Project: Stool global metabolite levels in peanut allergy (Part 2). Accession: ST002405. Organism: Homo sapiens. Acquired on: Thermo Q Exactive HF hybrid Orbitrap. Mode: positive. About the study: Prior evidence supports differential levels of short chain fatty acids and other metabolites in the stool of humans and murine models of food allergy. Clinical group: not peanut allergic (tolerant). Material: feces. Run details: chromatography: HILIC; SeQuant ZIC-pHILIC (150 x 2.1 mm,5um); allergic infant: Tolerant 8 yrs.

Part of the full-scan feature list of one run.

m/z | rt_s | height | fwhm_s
86.097 | 280 | 1.6e5 | 30
303.132 | 280 | 1.5e5 | 50
190.108 | 281 | 2.1e5 | 7
223.108 | 281 | 1.5e5 | 24
203.092 | 281 | 1.1e5 | 12
127.051 | 282 | 5.9e5 | 28
214.107 | 284 | 3.0e5 | 34
200.056 | 284 | 1.7e5 | 23
349.149 | 285 | 2.8e5 | 70
243.098 | 285 | 2.3e5 | 23
345.211 | 285 | 2.2e5 | 111
191.045 | 285 | 2.1e5 | 36
246.132 | 285 | 1.9e5 | 75
191.054 | 285 | 1.7e5 | 9
326.169 | 285 | 1.4e5 | 26
238.128 | 285 | 1.3e5 | 29
186.113 | 285 | 1.2e5 | 30
228.087 | 285 | 1.1e5 | 13
288.190 | 286 | 3.9e5 | 72
382.151 | 286 | 1.8e5 | 42
167.107 | 286 | 1.5e5 | 40
310.172 | 286 | 1.2e5 | 22
317.111 | 286 | 1.2e5 | 33
162.058 | 286 | 1.1e5 | 23
175.116 | 286 | 1.1e5 | 30
112.087 | 288 | 7.2e5 | 16
154.063 | 288 | 5.7e5 | 9
160.060 | 288 | 4.1e5 | 9
349.152 | 288 | 2.8e5 | 64
191.046 | 288 | 1.4e5 | 15
150.059 | 288 | 1.3e5 | 7
161.094 | 288 | 1.2e5 | 15
154.133 | 289 | 5.8e5 | 17
281.150 | 289 | 5.6e5 | 55
190.086 | 289 | 4.9e5 | 25
288.193 | 289 | 4.5e5 | 65
160.134 | 289 | 4.0e5 | 8
193.122 | 289 | 3.5e5 | 34
218.102 | 289 | 3.1e5 | 25
222.076 | 289 | 2.8e5 | 24
382.147 | 289 | 2.3e5 | 41
246.134 | 289 | 2.2e5 | 55
345.215 | 289 | 2.1e5 | 86
213.099 | 289 | 1.8e5 | 20
187.083 | 289 | 1.8e5 | 17
269.114 | 289 | 1.7e5 | 30
143.090 | 289 | 1.7e5 | 19
201.095 | 289 | 1.6e5 | 25
252.124 | 289 | 1.5e5 | 44
229.143 | 289 | 1.4e5 | 26
270.179 | 289 | 1.3e5 | 19
146.081 | 289 | 1.2e5 | 12
281.148 | 290 | 5.0e5 | 59
97.040 | 290 | 3.1e5 | 12
128.071 | 290 | 3.1e5 | 13
210.134 | 290 | 2.8e5 | 31
224.129 | 290 | 2.3e5 | 35
136.087 | 290 | 2.2e5 | 10
226.107 | 290 | 1.9e5 | 25
204.123 | 290 | 1.9e5 | 37
310.148 | 290 | 1.8e5 | 40
90.092 | 290 | 1.3e5 | 41
377.194 | 290 | 1.3e5 | 40
230.158 | 290 | 1.3e5 | 17
171.113 | 292 | 7.2e5 | 88
142.098 | 292 | 6.5e5 | 5
213.062 | 292 | 4.3e5 | 18
210.113 | 292 | 3.5e5 | 12
448.344 | 292 | 2.6e5 | 51
184.108 | 292 | 2.5e5 | 23
185.092 | 292 | 2.3e5 | 12
211.133 | 292 | 2.1e5 | 32
189.123 | 292 | 2.1e5 | 25
204.069 | 292 | 1.7e5 | 44
236.184 | 292 | 1.5e5 | 46
124.076 | 292 | 1.4e5 | 13
148.061 | 292 | 1.2e5 | 18
400.355 | 292 | 1.1e5 | 25
448.340 | 293 | 2.4e5 | 51
186.093 | 293 | 1.8e5 | 17
254.150 | 293 | 1.5e5 | 22
229.117 | 293 | 1.3e5 | 13
135.102 | 294 | 4.1e5 | 17
86.097 | 294 | 2.3e5 | 16
168.123 | 294 | 1.8e5 | 27
167.093 | 294 | 1.3e5 | 12
362.226 | 294 | 1.1e5 | 24
104.071 | 296 | 6.8e5 | 22
235.119 | 296 | 5.5e5 | 10
128.071 | 296 | 3.6e5 | 6
254.101 | 296 | 2.8e5 | 34
202.108 | 296 | 2.6e5 | 28
141.066 | 296 | 2.2e5 | 20
250.129 | 296 | 2.1e5 | 28
269.173 | 296 | 1.9e5 | 56
186.094 | 296 | 1.7e5 | 10
217.118 | 296 | 1.7e5 | 19
74.097 | 296 | 1.5e5 | 80
274.127 | 296 | 1.2e5 | 22
160.133 | 297 | 4.2e5 | 13
